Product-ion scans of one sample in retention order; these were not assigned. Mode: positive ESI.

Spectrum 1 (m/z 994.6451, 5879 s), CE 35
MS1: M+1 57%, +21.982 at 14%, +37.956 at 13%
• 423.0946(7)
• 427.3641(5)
• 437.2596(3)
• 441.3617(10)
• 455.2672(6)
• 459.3674(3)
• 522.3203(7)
• 536.3007(8)
• 540.3203(8)
• 550.3007(6)
• 554.3749(11)
• 568.3535(6)
• 635.3062(7)
• 649.3793(3)
• 653.3060(24)
• 657.5933(6)
• 667.5118(13)
• 671.4763(100)
• 683.5553(3)
• 685.4313(41)
• 748.4304(4)
• 750.3802(6)
• 764.4480(5)
• 766.5092(7)
• 780.4531(7)
• 782.2700(4)
• 792.5278(3)
• 835.4382(12)
• 836.3784(4)
• 849.5251(6)
• 863.5563(19)
• 877.6007(11)
• 881.6497(16)
• 958.7264(4)
• 966.8296(5)
• 976.4974(89)

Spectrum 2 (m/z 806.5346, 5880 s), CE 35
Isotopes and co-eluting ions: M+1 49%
• 595.4301(100)
• 788.1990(1)

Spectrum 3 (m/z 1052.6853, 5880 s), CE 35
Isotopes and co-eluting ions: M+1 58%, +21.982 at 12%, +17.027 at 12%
• 361.8524(5)
• 437.1938(6)
• 480.2443(5)
• 483.4711(9)
• 570.4755(15)
• 572.2323(3)
• 580.3867(6)
• 592.3911(7)
• 594.4144(10)
• 598.2533(25)
• 665.2116(9)
• 667.6235(5)
• 669.4257(7)
• 677.4893(3)
• 685.4854(49)
• 686.4464(16)
• 687.5125(6)
• 691.3624(3)
• 692.3311(4)
• 693.4102(4)
• 697.4668(4)
• 701.3069(13)
• 711.2950(6)
• 807.3896(7)
• 808.6023(5)
• 814.5419(4)
• 903.1790(6)
• 903.9595(4)
• 920.4381(5)
• 921.4387(12)
• 923.9908(4)
• 938.4818(4)
• 939.4413(9)
• 988.4789(3)
• 1016.7599(13)
• 1034.6750(100)

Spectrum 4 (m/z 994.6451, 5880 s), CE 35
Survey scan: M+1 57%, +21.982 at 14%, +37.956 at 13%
• 423.3017(4)
• 427.3838(4)
• 441.2411(9)
• 507.5029(6)
• 518.3281(4)
• 522.3149(7)
• 537.1169(5)
• 540.4050(7)
• 550.2030(4)
• 554.3275(14)
• 555.1890(5)
• 632.1012(5)
• 653.4233(21)
• 654.4660(10)
• 667.4520(5)
• 668.3018(7)
• 671.4193(100)
• 672.4733(56)
• 685.4254(31)
• 686.4326(24)
• 747.2629(6)
• 750.4401(5)
• 766.6343(7)
• 782.5336(5)
• 835.7168(5)
• 836.5665(10)
• 849.5618(7)
• 863.4402(11)
• 864.5195(7)
• 877.4380(13)
• 878.7310(5)
• 881.5950(14)
• 882.6569(17)
• 950.5519(4)
• 976.5808(50)
• 977.6355(55)

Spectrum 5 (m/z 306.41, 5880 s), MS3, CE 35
• 94.9581(12)
• 106.9594(12)
• 123.1730(11)
• 123.9021(34)
• 130.8075(11)
• 147.0364(40)
• 151.0612(65)
• 152.0746(12)
• 154.1488(30)
• 159.0257(31)
• 173.3233(37)
• 196.3394(19)
• 205.4909(14)
• 208.1450(37)
• 210.2698(85)
• 222.2744(100)
• 224.3665(18)
• 245.4171(17)
• 260.3061(55)
• 276.2980(47)
• 278.4377(44)
• 304.5127(57)

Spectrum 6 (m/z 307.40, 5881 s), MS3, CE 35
• 95.1432(14)
• 109.1294(8)
• 137.1929(9)
• 138.8984(8)
• 140.8820(15)
• 142.8703(5)
• 149.0078(36)
• 151.0791(19)
• 161.0909(7)
• 163.1655(6)
• 165.4663(18)
• 167.2250(16)
• 186.9455(9)
• 189.0793(21)
• 203.1975(12)
• 209.1593(28)
• 211.1708(21)
• 214.6784(10)
• 225.8688(9)
• 245.2014(100)
• 263.3192(17)
• 265.3650(28)

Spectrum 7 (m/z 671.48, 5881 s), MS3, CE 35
• 213.2337(6)
• 229.0277(7)
• 251.4622(4)
• 282.2079(5)
• 296.2559(5)
• 312.0183(7)
• 313.8378(9)
• 326.1370(10)
• 328.1785(30)
• 338.3157(7)
• 342.1984(8)
• 359.9189(5)
• 360.5220(5)
• 381.2763(4)
• 382.4413(7)
• 395.0524(9)
• 399.1509(10)
• 409.0951(33)
• 423.2233(15)
• 427.2570(49)
• 435.4609(5)
• 441.2477(90)
• 453.4583(6)
• 459.2332(14)
• 494.3412(24)
• 495.2977(5)
• 512.3957(8)
• 522.3149(22)
• 536.3818(15)
• 538.1876(6)
• 540.3015(100)
• 554.3420(25)
• 558.3275(19)
• 608.4821(4)
• 625.5212(9)
• 653.4470(39)

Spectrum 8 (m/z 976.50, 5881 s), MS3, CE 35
• 418.7773(30)
• 423.4442(34)
• 451.4981(13)
• 455.5198(16)
• 491.0604(16)
• 532.2082(14)
• 535.9785(18)
• 589.9356(11)
• 617.2507(24)
• 619.3444(12)
• 631.4617(19)
• 635.3801(47)
• 636.5582(22)
• 639.6274(12)
• 653.5903(59)
• 667.6317(50)
• 745.9181(35)
• 747.3088(18)
• 748.5860(38)
• 762.6060(51)
• 766.2733(32)
• 778.4560(28)
• 780.0495(13)
• 817.7743(92)
• 835.4897(10)
• 843.7956(10)
• 845.4882(68)
• 859.5018(13)
• 861.8450(24)
• 863.4672(58)
• 877.3086(34)
• 889.5625(22)
• 891.7616(13)
• 948.7368(49)
• 958.2149(100)
• 959.7548(17)

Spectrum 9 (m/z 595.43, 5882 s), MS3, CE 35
• 171.3768(12)
• 187.1319(7)
• 192.9765(8)
• 199.3077(5)
• 201.2009(12)
• 215.1135(9)
• 221.1998(6)
• 233.3772(8)
• 242.9502(8)
• 251.3745(6)
• 259.2454(11)
• 261.2237(53)
• 263.0383(3)
• 271.5491(6)
• 274.9435(12)
• 282.4770(7)
• 299.3626(29)
• 317.3625(100)
• 319.5077(7)
• 333.5041(4)
• 335.4334(17)
• 393.3567(2)
• 419.4596(6)
• 453.2609(4)
• 503.7045(3)
• 517.4343(2)
• 521.6199(25)
• 539.0861(34)
• 577.3203(4)

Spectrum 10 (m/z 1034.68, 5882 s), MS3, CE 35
• 270.3203(5)
• 311.9826(11)
• 441.2524(16)
• 481.3680(13)
• 499.5461(13)
• 509.4273(18)
• 576.5797(30)
• 577.4742(15)
• 580.3207(7)
• 593.2238(8)
• 650.7111(5)
• 667.6346(4)
• 673.5259(5)
• 675.3107(16)
• 683.4739(10)
• 685.4874(15)
• 707.2930(13)
• 790.4148(29)
• 804.0542(5)
• 864.3875(24)
• 868.4558(5)
• 875.6764(4)
• 885.6987(10)
• 893.2936(12)
• 905.4701(10)
• 921.4860(17)
• 935.7507(6)
• 946.7076(7)
• 989.0590(12)
• 1016.7386(100)
• 1017.7792(10)

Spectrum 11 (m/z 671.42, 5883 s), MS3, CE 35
• 201.1909(6)
• 214.9961(8)
• 226.9118(9)
• 228.9665(5)
• 281.2516(6)
• 296.3692(6)
• 325.4037(11)
• 328.2960(15)
• 342.1963(11)
• 346.2305(13)
• 359.9956(20)
• 381.2383(15)
• 382.1048(5)
• 395.0682(4)
• 399.4277(6)
• 409.3282(11)
• 423.2844(18)
• 427.3791(95)
• 441.4401(100)
• 445.3160(8)
• 459.3699(11)
• 477.2134(6)
• 494.2166(17)
• 494.8848(5)
• 495.5239(13)
• 508.1102(9)
• 509.3444(5)
• 512.3439(12)
• 522.4229(30)
• 538.1197(5)
• 540.2487(72)
• 554.3579(19)
• 572.4573(5)
• 607.4044(5)
• 625.3932(7)
• 653.3534(44)

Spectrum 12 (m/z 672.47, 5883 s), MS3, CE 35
• 214.3273(14)
• 227.0171(28)
• 243.9577(18)
• 312.2474(22)
• 312.9044(13)
• 396.3500(9)
• 408.9797(9)
• 410.2425(58)
• 427.1588(25)
• 428.0912(29)
• 441.3029(8)
• 442.2995(39)
• 459.1969(8)
• 495.0888(61)
• 496.0653(9)
• 512.9880(24)
• 522.2016(7)
• 523.3577(9)
• 536.9692(100)
• 541.7106(37)
• 552.3661(21)
• 554.3494(6)
• 654.4752(64)

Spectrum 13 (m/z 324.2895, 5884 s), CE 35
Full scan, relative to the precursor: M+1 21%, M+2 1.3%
• 109.0876(2)
• 121.0309(3)
• 123.0558(3)
• 127.9548(2)
• 132.8959(2)
• 135.0975(2)
• 137.1487(1)
• 144.1119(1)
• 147.0699(2)
• 149.1051(3)
• 154.9080(2)
• 158.0422(3)
• 161.1719(6)
• 163.0736(3)
• 164.9573(2)
• 167.0743(2)
• 172.0979(6)
• 175.1158(2)
• 179.2083(2)
• 189.2281(2)
• 198.0952(1)
• 200.2491(4)
• 214.0830(1)
• 217.1897(1)
• 221.1997(2)
• 226.2065(2)
• 228.2542(4)
• 242.1585(6)
• 245.2949(53)
• 247.2035(2)
• 256.2150(1)
• 263.2172(36)
• 265.2452(2)
• 268.1590(48)
• 289.0956(1)
• 306.3282(100)

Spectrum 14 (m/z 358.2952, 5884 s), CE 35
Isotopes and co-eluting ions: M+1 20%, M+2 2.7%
• 101.8532(2)
• 105.9905(2)
• 119.9858(51)
• 227.1381(1)
• 312.3379(8)
• 322.2220(3)
• 340.2737(100)
• 341.2674(1)

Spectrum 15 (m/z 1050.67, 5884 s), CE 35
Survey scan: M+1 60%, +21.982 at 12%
• 348.3898(3)
• 394.9877(3)
• 413.4398(2)
• 441.2654(10)
• 455.1727(2)
• 479.2393(10)
• 536.3682(4)
• 550.5494(2)
• 554.3829(2)
• 563.9910(8)
• 572.3939(9)
• 574.1598(2)
• 592.2915(43)
• 610.4683(10)
• 667.3928(18)
• 673.3410(4)
• 677.2537(2)
• 685.4370(100)
• 691.3382(59)
• 707.4341(2)
• 709.3262(10)
• 788.3827(2)
• 806.0858(19)
• 824.3350(6)
• 836.5900(3)
• 860.0837(2)
• 862.6519(2)
• 891.2150(7)
• 917.4948(2)
• 919.2144(33)
• 935.5972(2)
• 937.4343(10)
• 1014.7682(2)
• 1022.3921(2)
• 1031.8906(5)
• 1032.6729(51)

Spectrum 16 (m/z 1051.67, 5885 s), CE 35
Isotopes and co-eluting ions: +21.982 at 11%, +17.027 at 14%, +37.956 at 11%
• 367.1954(3)
• 423.1657(4)
• 441.3270(23)
• 442.2544(4)
• 479.1796(16)
• 480.2264(10)
• 497.2997(5)
• 536.2976(11)
• 554.3948(14)
• 555.2901(5)
• 568.2638(4)
• 574.5214(3)
• 592.2052(33)
• 593.3027(29)
• 610.3906(14)
• 611.4962(4)
• 667.4934(6)
• 668.5454(7)
• 685.4304(100)
• 686.5535(77)
• 691.3209(47)
• 692.3657(46)
• 709.4079(10)
• 710.5774(6)
• 806.2688(7)
• 807.2561(9)
• 822.4249(5)
• 918.6012(6)
• 919.4497(23)
• 920.5222(26)
• 937.1379(13)
• 938.3438(8)
• 1015.5361(9)
• 1023.8525(4)
• 1032.5026(32)
• 1033.5796(45)

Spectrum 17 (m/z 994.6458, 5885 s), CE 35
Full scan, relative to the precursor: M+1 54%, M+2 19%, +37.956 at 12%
• 395.2462(3)
• 423.2348(6)
• 427.3107(6)
• 441.3293(11)
• 494.2193(3)
• 522.2059(6)
• 536.1462(3)
• 540.3097(8)
• 541.2779(4)
• 554.3853(10)
• 555.4058(3)
• 568.3883(5)
• 635.2747(4)
• 636.4877(4)
• 653.5060(13)
• 654.4901(6)
• 657.6271(4)
• 667.4998(7)
• 671.4578(100)
• 672.4329(37)
• 685.5356(12)
• 686.4338(4)
• 750.4525(6)
• 764.5081(3)
• 766.5176(7)
• 835.4612(10)
• 836.5276(8)
• 845.4937(3)
• 849.4336(3)
• 863.4447(15)
• 864.5165(13)
• 877.5011(7)
• 881.4919(17)
• 882.5981(9)
• 976.5747(55)
• 977.5614(35)

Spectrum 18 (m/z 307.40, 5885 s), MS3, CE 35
• 93.0429(6)
• 94.9189(3)
• 98.9323(5)
• 100.8971(3)
• 108.9621(7)
• 117.0616(4)
• 123.0448(11)
• 135.0645(5)
• 136.9510(12)
• 149.1931(18)
• 151.2497(29)
• 153.2144(6)
• 163.3879(13)
• 165.2706(5)
• 173.3229(9)
• 174.9806(4)
• 181.0114(10)
• 187.3987(6)
• 191.1247(7)
• 195.1791(7)
• 197.1420(3)
• 215.2166(4)
• 237.2762(25)
• 245.2713(100)
• 251.2292(7)
• 263.1715(6)
• 265.2865(5)
• 279.2571(8)
• 289.3740(19)

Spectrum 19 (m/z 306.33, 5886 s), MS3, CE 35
• 93.0327(35)
• 98.0281(13)
• 104.9756(96)
• 109.2816(30)
• 123.1886(23)
• 133.0487(21)
• 138.2182(73)
• 139.9399(23)
• 148.2239(21)
• 152.8609(28)
• 162.0395(88)
• 162.9916(36)
• 189.0435(44)
• 191.1125(22)
• 208.4694(22)
• 210.3335(16)
• 219.2403(22)
• 222.3303(14)
• 229.1463(53)
• 236.1053(42)
• 252.3063(100)
• 278.3983(58)
• 287.2342(36)

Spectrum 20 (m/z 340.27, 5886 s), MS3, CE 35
• 102.0293(6)
• 137.2926(2)
• 221.3394(1)
• 235.5727(1)
• 239.2266(4)
• 266.3916(5)
• 294.2993(100)
• 296.7139(3)
• 312.2799(64)
• 322.4083(39)

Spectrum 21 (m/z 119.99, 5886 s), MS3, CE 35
• 74.0170(48)
• 101.9159(100)

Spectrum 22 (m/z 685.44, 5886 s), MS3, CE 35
• 201.1039(13)
• 213.1721(3)
• 226.9721(8)
• 229.1521(5)
• 244.9871(9)
• 281.2016(7)
• 295.0566(4)
• 295.8943(4)
• 297.1861(10)
• 310.2246(3)
• 323.7635(3)
• 328.2431(9)
• 342.1569(13)
• 360.2754(23)
• 395.1644(36)
• 396.0309(8)
• 409.2236(7)
• 411.2338(4)
• 422.9531(28)
• 423.6072(2)
• 437.0078(8)
• 438.8383(5)
• 441.3061(100)
• 459.3546(26)
• 491.4597(4)
• 508.1337(32)
• 509.5012(9)
• 526.6520(22)
• 536.3503(19)
• 540.7778(3)
• 549.9573(10)
• 554.3425(99)
• 572.6123(9)
• 639.8251(2)
• 649.4982(5)
• 667.3029(35)

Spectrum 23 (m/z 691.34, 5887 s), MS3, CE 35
• 225.3978(2)
• 326.2803(1)
• 380.2819(1)
• 461.1409(4)
• 461.9252(3)
• 478.9432(7)
• 564.0092(4)
• 574.5746(2)
• 592.2859(100)
• 662.9212(2)

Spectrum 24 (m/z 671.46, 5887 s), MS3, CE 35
• 227.2285(3)
• 229.0956(11)
• 267.1748(4)
• 296.3247(3)
• 299.7537(5)
• 309.7984(4)
• 312.2183(12)
• 314.4736(3)
• 328.1949(28)
• 342.0153(12)
• 360.2674(11)
• 380.0021(5)
• 380.9745(14)
• 382.1534(6)
• 396.8002(3)
• 409.1374(27)
• 423.0557(18)
• 425.0795(6)
• 427.2918(100)
• 439.3093(3)
• 441.2119(44)
• 445.6618(3)
• 457.5037(3)
• 459.1869(23)
• 494.2007(18)
• 494.9536(4)
• 512.3037(13)
• 522.4230(35)
• 538.1563(4)
• 540.3779(44)
• 554.2679(13)
• 558.4503(3)
• 572.6403(8)
• 608.4800(6)
• 635.4053(9)
• 653.5108(22)

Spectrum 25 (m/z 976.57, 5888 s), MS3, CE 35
• 292.1523(4)
• 296.3198(4)
• 395.6664(5)
• 405.1934(7)
• 423.1921(7)
• 427.2649(4)
• 518.2134(11)
• 536.3507(9)
• 537.2316(4)
• 554.3980(16)
• 607.3239(8)
• 608.3315(5)
• 617.3797(18)
• 635.4066(9)
• 648.3687(4)
• 653.5170(100)
• 667.4223(7)
• 718.1329(4)
• 732.4188(27)
• 747.4030(15)
• 748.5935(13)
• 764.4857(19)
• 817.5158(18)
• 835.5682(6)
• 845.3344(52)
• 859.3121(8)
• 860.8176(7)
• 863.5263(59)
• 873.4709(7)
• 878.3304(6)
• 889.6833(19)
• 891.4031(11)
• 931.7164(10)
• 948.7717(5)
• 957.6812(7)
• 958.4993(50)

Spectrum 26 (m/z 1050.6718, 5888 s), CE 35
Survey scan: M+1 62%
• 342.2163(3)
• 384.1615(2)
• 423.1365(3)
• 441.4037(14)
• 459.4405(5)
• 461.2098(3)
• 479.2013(10)
• 497.1990(3)
• 554.3654(8)
• 563.5520(2)
• 564.2847(2)
• 570.1714(4)
• 574.4546(3)
• 592.2102(41)
• 610.2627(10)
• 667.5104(12)
• 673.4534(8)
• 685.5186(100)
• 690.8143(5)
• 691.4144(64)
• 709.3731(7)
• 788.2638(3)
• 804.5082(3)
• 806.4342(9)
• 822.6097(4)
• 824.1478(4)
• 890.8438(2)
• 891.4728(7)
• 901.4244(3)
• 919.3213(35)
• 935.7467(2)
• 937.5748(12)
• 1014.6451(3)
• 1022.3887(3)
• 1031.8184(3)
• 1032.5906(60)

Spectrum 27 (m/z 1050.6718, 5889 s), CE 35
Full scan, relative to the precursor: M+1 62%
• 441.2859(11)
• 442.3163(9)
• 479.1064(15)
• 480.2601(8)
• 536.1890(5)
• 537.3102(5)
• 554.4565(10)
• 572.5387(5)
• 592.2211(50)
• 593.2654(19)
• 610.3514(16)
• 611.2494(8)
• 667.5695(8)
• 668.5460(7)
• 673.2383(5)
• 674.2075(4)
• 685.4888(100)
• 686.5037(52)
• 691.3286(68)
• 692.4110(45)
• 705.8706(4)
• 709.4426(8)
• 710.4382(4)
• 805.7198(6)
• 806.4290(8)
• 807.5726(11)
• 891.5762(6)
• 892.4329(5)
• 919.5537(28)
• 920.4708(24)
• 937.3879(14)
• 938.3230(9)
• 1015.7715(6)
• 1023.6277(4)
• 1032.5089(36)
• 1033.5717(48)

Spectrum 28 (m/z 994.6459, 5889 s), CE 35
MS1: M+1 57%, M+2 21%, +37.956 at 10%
• 381.0968(3)
• 423.0688(3)
• 427.2820(11)
• 441.3498(7)
• 459.3180(3)
• 522.0804(6)
• 540.3731(9)
• 554.2242(10)
• 568.4726(3)
• 569.4536(3)
• 635.4935(6)
• 636.4537(3)
• 653.3942(10)
• 654.4172(10)
• 657.4609(7)
• 667.5027(4)
• 671.4413(100)
• 672.5040(47)
• 686.2706(3)
• 750.3214(5)
• 766.4922(9)
• 767.3747(3)
• 817.4885(4)
• 835.3723(9)
• 836.3982(7)
• 845.3342(5)
• 846.4116(4)
• 863.4202(18)
• 864.4785(10)
• 879.3163(3)
• 880.6145(3)
• 881.5128(16)
• 882.5236(12)
• 966.9972(3)
• 976.5269(42)
• 977.5615(41)

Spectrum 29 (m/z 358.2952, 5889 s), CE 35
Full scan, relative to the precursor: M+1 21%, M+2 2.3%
• 105.8979(20)
• 119.9346(34)
• 203.1226(1)
• 227.1334(4)
• 239.1143(2)
• 253.1467(1)
• 309.1815(2)
• 312.2576(7)
• 340.2528(100)
• 341.2562(7)

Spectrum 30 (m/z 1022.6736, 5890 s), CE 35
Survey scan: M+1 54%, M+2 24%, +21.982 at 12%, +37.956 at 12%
• 394.9430(8)
• 441.4125(16)
• 508.4731(9)
• 546.2999(8)
• 554.2448(17)
• 563.6520(13)
• 578.4147(10)
• 581.4489(10)
• 582.3965(20)
• 663.1716(10)
• 667.5720(10)
• 668.4330(21)
• 671.4247(24)
• 677.4292(15)
• 679.3411(7)
• 680.2975(8)
• 681.3971(28)
• 685.3267(65)
• 686.4985(58)
• 687.4669(33)
• 694.6378(8)
• 695.3570(14)
• 750.2968(9)
• 777.4185(10)
• 778.4512(8)
• 793.6136(8)
• 794.5188(12)
• 863.6455(16)
• 873.6672(7)
• 891.5809(56)
• 905.2975(9)
• 907.9436(24)
• 909.6084(12)
• 977.7666(9)
• 1003.6895(14)
• 1004.7245(100)

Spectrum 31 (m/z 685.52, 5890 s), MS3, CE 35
• 199.2912(8)
• 215.2112(3)
• 227.2188(6)
• 229.1534(4)
• 253.2924(1)
• 281.2631(1)
• 296.1191(13)
• 297.4342(3)
• 324.0128(10)
• 326.0920(2)
• 328.4330(6)
• 341.9286(7)
• 342.5627(1)
• 360.2266(13)
• 395.1864(27)
• 411.1489(3)
• 413.5267(4)
• 423.1494(24)
• 437.2174(8)
• 439.3790(3)
• 441.2787(100)
• 453.1810(10)
• 455.2937(37)
• 459.1766(17)
• 508.2961(19)
• 526.5349(15)
• 536.3124(21)
• 550.0553(3)
• 554.3710(20)
• 562.6380(1)
• 568.1735(4)
• 572.9131(2)
• 622.0558(1)
• 622.7729(2)
• 649.3692(6)
• 667.6572(32)

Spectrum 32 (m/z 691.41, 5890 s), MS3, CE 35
• 479.3977(6)
• 563.7521(1)
• 564.3580(7)
• 592.2961(100)

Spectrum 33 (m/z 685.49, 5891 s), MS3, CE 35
• 198.9759(4)
• 201.0807(2)
• 225.6665(2)
• 227.0562(18)
• 229.0155(1)
• 281.4044(5)
• 295.7996(2)
• 325.3396(2)
• 326.3569(9)
• 328.0068(7)
• 342.2520(5)
• 355.9989(4)
• 360.2573(3)
• 395.1862(12)
• 396.1423(12)
• 413.1855(2)
• 423.2017(6)
• 441.3457(100)
• 455.2380(21)
• 458.8701(10)
• 459.5565(5)
• 467.2489(4)
• 481.7399(3)
• 489.7600(6)
• 508.2796(19)
• 509.2728(14)
• 526.7991(2)
• 536.2051(37)
• 536.9388(2)
• 550.2766(15)
• 554.4155(41)
• 568.2614(13)
• 622.4974(2)
• 639.3229(5)
• 667.5613(15)

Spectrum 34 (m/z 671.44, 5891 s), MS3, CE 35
• 201.0691(6)
• 212.9985(11)
• 228.8148(4)
• 230.2219(2)
• 267.2783(2)
• 281.9683(2)
• 312.0862(4)
• 325.0036(2)
• 328.1370(15)
• 342.1840(6)
• 360.3369(9)
• 381.2167(21)
• 382.2393(4)
• 395.3261(4)
• 399.4197(4)
• 408.9881(31)
• 413.3276(2)
• 423.2516(7)
• 427.2556(100)
• 441.2834(42)
• 459.3233(17)
• 494.0377(33)
• 495.4545(6)
• 512.3120(21)
• 522.1899(32)
• 536.5295(4)
• 540.2709(53)
• 553.6786(2)
• 554.4070(11)
• 558.2912(8)
• 572.3682(6)
• 590.0322(5)
• 608.2781(3)
• 625.1835(3)
• 635.4606(6)
• 653.4096(39)

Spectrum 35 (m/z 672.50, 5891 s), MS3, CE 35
• 213.1600(25)
• 213.8806(8)
• 229.0642(9)
• 230.1628(14)
• 255.3978(10)
• 282.3479(18)
• 310.0439(8)
• 314.1924(16)
• 329.1937(8)
• 338.9051(10)
• 360.4559(7)
• 361.4304(19)
• 382.5551(23)
• 409.1790(4)
• 410.2685(18)
• 424.1668(13)
• 427.3102(49)
• 428.3964(100)
• 441.3703(33)
• 442.3680(13)
• 458.9370(9)
• 460.1233(10)
• 478.3280(5)
• 493.9930(20)
• 495.5693(8)
• 513.3268(22)
• 523.3120(65)
• 536.0760(11)
• 540.3959(18)
• 541.4172(27)
• 555.5714(12)
• 573.1635(3)
• 609.3039(22)
• 626.5077(12)
• 636.6686(5)
• 654.4135(66)

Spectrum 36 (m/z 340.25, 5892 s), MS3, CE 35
• 235.1352(6)
• 239.1729(3)
• 252.3832(2)
• 253.2999(4)
• 266.3384(2)
• 294.3754(100)
• 296.2331(1)
• 312.1285(21)
• 322.2449(17)

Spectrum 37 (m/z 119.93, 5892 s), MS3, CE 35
• 74.0309(42)
• 102.0320(100)

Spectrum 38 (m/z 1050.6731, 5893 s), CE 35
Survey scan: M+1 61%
• 366.3051(3)
• 395.1844(2)
• 441.2894(12)
• 455.3397(2)
• 479.1885(10)
• 497.1605(5)
• 536.2124(4)
• 554.3291(7)
• 563.6315(1)
• 564.2759(3)
• 572.3990(2)
• 574.2023(2)
• 592.2401(41)
• 610.3300(13)
• 667.5109(9)
• 673.4141(6)
• 685.4745(100)
• 691.3877(62)
• 709.3616(6)
• 788.2433(3)
• 800.6467(2)
• 804.5839(2)
• 806.2916(11)
• 822.3298(3)
• 824.0940(3)
• 891.5359(4)
• 901.4784(3)
• 917.5585(2)
• 919.4133(31)
• 935.5608(2)
• 937.5872(9)
• 1013.4370(2)
• 1014.4902(3)
• 1022.3816(3)
• 1031.9210(4)
• 1032.6660(46)

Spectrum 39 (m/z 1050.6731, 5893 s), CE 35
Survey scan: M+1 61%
• 395.0788(4)
• 441.3073(13)
• 442.4271(9)
• 479.2765(18)
• 498.3094(5)
• 536.3530(6)
• 554.3457(8)
• 555.4141(5)
• 564.2559(8)
• 574.3217(6)
• 592.2709(39)
• 593.2135(39)
• 610.4421(21)
• 611.4178(9)
• 649.3416(5)
• 667.4352(9)
• 668.5942(6)
• 674.2345(4)
• 685.4135(100)
• 686.5491(74)
• 691.3760(44)
• 692.3978(69)
• 709.4774(9)
• 710.4061(6)
• 806.4124(12)
• 807.3146(16)
• 838.2539(5)
• 892.2848(13)
• 919.3867(26)
• 920.4784(41)
• 936.5098(4)
• 937.4156(8)
• 938.4537(13)
• 1024.2347(4)
• 1032.5610(27)
• 1033.5463(53)

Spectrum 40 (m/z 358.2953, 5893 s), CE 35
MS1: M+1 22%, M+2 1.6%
• 105.9830(36)
• 120.0512(18)
• 227.2084(2)
• 309.0891(2)
• 335.8931(1)
• 340.2269(100)
• 341.3119(7)

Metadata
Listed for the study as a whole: food metagenome, blank sample
MS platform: LTQ-FT (Thermo Fisher Scientific)
Run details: food: Natto; organism: food metagenome
Data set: Untargeted metabolome analysis of foods using LC-MS (1)
